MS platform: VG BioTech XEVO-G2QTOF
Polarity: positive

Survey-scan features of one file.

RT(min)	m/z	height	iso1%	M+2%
11.53	606.283	1.6e3	-	-
11.53	629.274	1.4e3	-	-
11.53	639.280	1.4e3	49	15
11.53	607.292	4.3e4	43	11
11.53	1213.571	1.2e3	93	18
11.53	622.280	7.2e2	-	-
11.53	623.282	7.1e2	-	-
11.53	1251.533	2.6e3	82	42
11.53	655.277	1.5e3	-	-
11.54	610.302	7.8e2	21	-
11.54	647.251	1.5e3	31	-
11.55	375.210	7.0e2	-	-
11.58	375.216	7.9e2	-	-
11.59	310.311	1.2e3	19	-
11.59	429.242	8.0e2	29	-
11.59	284.295	1.8e3	-	-
11.60	273.168	7.4e2	-	-
11.61	279.094	8.8e2	-	-
11.63	273.166	8.8e2	-	-
11.66	245.116	1.0e3	-	-
11.66	375.214	1.1e3	-	-
11.68	803.555	7.2e2	-	-
11.69	429.240	1.6e4	31	-
11.69	803.540	1.0e3	-	-
11.69	391.285	7.3e3	29	-
11.69	413.266	3.5e3	28	9
11.69	167.034	1.1e3	9	-
11.69	279.160	9.3e2	-	-
11.69	149.023	2.3e3	17	-
11.70	819.516	1.1e3	52	28
11.70	431.241	2.2e3	-	-
11.71	245.114	7.0e2	-	-
11.72	279.095	6.6e2	-	-
11.73	393.296	2.2e3	19	-
11.73	409.272	5.0e3	31	12
11.73	371.315	1.8e3	20	-
11.74	245.117	7.2e2	-	-
11.75	393.298	1.4e3	-	-
11.75	375.215	8.0e2	25	-
11.78	785.459	1.2e3	-	-
11.78	375.215	7.8e2	-	-
11.79	785.471	1.1e3	48	21
11.79	279.095	7.0e2	-	-
11.82	245.116	7.9e2	-	-
11.82	273.169	7.6e2	-	-
11.84	101.071	9.4e2	-	-
11.85	273.173	7.2e2	-	-
11.88	287.159	1.1e3	-	-
11.88	273.169	8.5e2	-	-
11.90	271.189	1.0e3	-	-
11.92	271.191	9.0e2	21	-
11.93	279.095	7.8e2	24	-
11.96	287.162	8.4e2	-	-
11.98	245.116	7.2e2	-	-
12.00	457.272	8.8e2	-	-
12.00	245.116	6.7e2	-	-
12.02	375.216	7.0e2	-	-
12.06	338.342	9.9e3	26	-
12.06	279.095	7.1e2	-	-
12.07	279.092	7.4e2	-	-
12.07	457.272	7.1e2	-	-
12.08	273.167	8.4e2	-	-
12.09	101.071	8.7e2	-	-
12.09	339.345	9.1e2	-	-
12.11	279.095	6.7e2	-	-
12.12	271.189	1.1e3	-	-
12.15	245.114	7.0e2	-	-
12.15	273.167	7.5e2	-	-
12.17	287.163	1.1e3	-	-
12.19	375.214	7.2e2	-	-
12.21	287.165	7.1e2	-	-
12.21	271.190	8.2e2	-	-
12.21	279.093	7.6e2	-	-
12.24	245.115	7.5e2	-	-
12.27	215.125	6.7e2	-	-
12.27	287.161	8.6e2	-	-
12.27	273.166	7.9e2	-	-
12.30	229.142	6.6e2	-	-
12.32	625.197	7.2e2	-	-
12.33	287.164	1.0e3	-	-
12.33	375.215	6.8e2	-	-
12.35	273.169	7.7e2	-	-
12.35	279.096	7.2e2	-	-
12.35	627.198	9.0e2	-	-
12.36	631.114	6.0e3	-	-
12.36	624.200	4.6e3	58	48
12.36	613.182	1.4e3	48	10
12.36	633.112	3.1e3	49	-
12.36	287.163	7.2e2	-	-
12.37	610.185	7.2e3	59	44
12.37	632.115	3.9e3	-	-
12.38	635.113	7.0e2	-	-
12.39	612.202	7.2e2	-	-
12.39	614.184	6.9e2	-	-
12.41	626.202	8.2e2	-	-
12.41	287.160	8.0e2	-	-
12.42	632.106	6.8e2	-	-
12.43	429.242	6.7e2	24	-
12.43	624.209	7.7e2	-	-
12.44	271.188	1.0e3	-	-
12.44	215.126	7.8e2	-	-
12.45	610.188	7.8e2	-	-
12.46	245.115	7.1e2	-	-
12.46	287.161	8.2e2	-	-
12.47	287.162	9.3e2	-	-
12.48	245.117	6.6e2	-	-
12.52	287.161	8.0e2	-	-
12.53	287.167	7.0e2	-	-
12.54	245.115	8.4e2	-	-
12.54	279.093	7.4e2	-	-
12.55	287.161	8.7e2	-	-
12.56	271.186	8.3e2	-	-
12.57	245.116	6.6e2	12	-
12.57	234.015	1.1e3	-	-
12.57	204.019	6.8e2	-	-
12.58	144.982	6.1e3	-	-
12.58	146.980	3.2e3	7	-
12.58	190.990	6.8e2	-	-
12.58	103.956	1.0e3	-	-
12.58	204.020	7.4e2	-	-
12.59	232.015	1.6e3	-	-
12.59	190.987	1.0e3	-	-
12.59	182.190	7.4e2	-	-
12.62	112.087	9.6e2	-	-
12.63	215.127	7.2e2	-	-
12.63	229.142	8.3e2	-	-
12.64	271.189	1.2e3	-	-
12.66	279.095	7.4e2	-	-
12.67	245.115	8.6e2	-	-
12.68	287.162	9.1e2	25	-
12.69	429.241	6.9e2	39	-
12.70	279.096	6.6e2	30	-
12.70	271.187	7.1e2	-	-
12.71	206.887	6.6e2	-	-
12.72	368.304	6.7e2	-	-
12.72	271.189	7.2e2	-	-
12.72	273.168	6.6e2	21	-
12.73	279.096	7.5e2	-	-
12.73	122.925	1.1e3	-	-
12.73	206.886	7.2e2	-	-
12.75	287.162	6.6e2	-	-
12.76	274.875	7.4e2	-	-
12.77	429.241	8.8e2	-	-
12.77	284.910	7.7e2	-	-
12.78	143.960	7.6e3	7	43
12.78	141.984	3.6e3	-	-
12.78	144.983	3.2e3	-	-
12.78	188.979	2.3e3	8	29
12.78	146.981	1.4e3	-	-
12.78	184.986	3.7e4	8	40
12.78	140.996	9.0e3	4	47
12.78	139.988	7.7e3	-	-
12.78	99.969	8.4e2	-	-
12.78	104.107	1.9e3	-	-
12.78	196.064	1.1e3	-	-
12.78	195.124	6.9e2	-	-
12.78	234.021	6.9e2	-	-
12.79	291.890	2.1e3	-	-
12.79	293.887	1.6e3	-	-
12.79	181.989	1.0e3	-	-
12.79	224.988	8.8e2	-	-
12.79	111.020	3.9e4	-	-
12.79	112.018	1.7e4	-	-
12.79	112.519	3.0e3	-	-
12.79	113.017	2.8e3	-	-
12.79	302.900	1.3e3	26	76
12.79	289.890	9.4e2	-	-
12.79	114.017	8.6e2	-	-
12.79	109.522	7.3e2	-	-
12.79	132.531	7.2e2	-	-
12.79	111.522	5.5e3	-	-
12.79	182.963	3.6e3	-	-
12.79	175.120	1.8e3	-	-
12.79	131.534	1.3e3	-	-
12.79	343.926	7.9e2	-	-
12.79	223.989	4.4e3	-	-
12.79	130.050	1.2e3	-	-
12.79	153.959	7.8e2	-	-
12.80	100.510	9.7e2	-	-
12.80	271.898	8.8e2	-	-
12.80	154.967	1.3e3	-	-
12.80	178.991	9.6e2	-	-
12.80	156.991	8.0e2	-	-
12.80	148.971	7.0e2	-	-
12.80	299.891	1.6e3	-	-
12.80	224.991	9.0e2	-	-
12.80	137.965	8.0e2	-	-
12.80	258.889	7.5e2	-	-
12.80	300.898	1.3e3	-	-
12.80	270.888	8.3e2	-	-
12.80	302.896	7.9e2	-	-
12.80	201.976	7.6e2	-	-
12.81	199.991	7.8e2	-	-
12.81	195.994	1.3e3	-	-
12.81	271.892	6.8e2	-	-
12.81	186.957	5.3e3	-	-
12.81	303.885	1.2e3	-	-
12.81	180.990	6.9e2	-	-
12.81	149.989	7.7e2	-	-
12.82	153.983	6.9e2	-	-
